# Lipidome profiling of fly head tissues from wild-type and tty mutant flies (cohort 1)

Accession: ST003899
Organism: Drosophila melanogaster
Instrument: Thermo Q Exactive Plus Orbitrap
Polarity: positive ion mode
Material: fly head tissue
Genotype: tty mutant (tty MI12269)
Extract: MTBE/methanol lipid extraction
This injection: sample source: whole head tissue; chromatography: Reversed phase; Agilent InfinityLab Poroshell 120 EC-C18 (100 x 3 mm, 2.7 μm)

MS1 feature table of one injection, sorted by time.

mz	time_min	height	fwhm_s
660.504	11.91	3.2e5	11
674.475	11.91	2.5e5	15
642.494	11.91	8.6e4	13
810.489	11.91	8.2e4	10
775.568	11.91	6.1e4	23
498.452	11.91	2.7e5	11
365.341	11.91	1.5e5	14
795.501	11.91	1.2e5	16
754.463	11.91	1.0e5	11
369.373	11.91	9.5e4	15
554.442	11.91	7.7e4	11
536.476	11.91	6.7e4	21
733.484	11.92	5.9e5	14
812.527	11.92	1.9e5	15
836.491	11.92	1.3e5	11
800.580	11.92	9.2e4	18
722.921	11.92	8.6e4	11
601.306	11.92	7.7e4	12
437.435	11.92	7.1e4	18
327.289	11.93	2.4e5	14
826.461	11.93	1.8e5	13
714.506	11.93	1.4e5	12
356.352	11.93	8.3e4	16
720.490	11.93	5.9e4	10
744.481	11.94	1.6e5	12
610.444	11.94	1.1e5	10
499.455	11.94	9.0e4	12
839.526	11.94	7.8e4	12
597.454	11.94	7.8e4	9
368.264	11.94	6.1e4	13
359.294	11.95	2.2e5	9
716.531	11.95	1.3e5	10
375.304	11.95	1.2e5	34
388.212	11.95	1.1e5	102
722.420	11.95	9.7e4	15
772.549	11.95	8.8e4	15
812.492	11.96	8.9e4	10
854.538	11.96	7.8e4	16
860.505	11.96	6.3e4	8
344.316	11.96	6.3e4	25
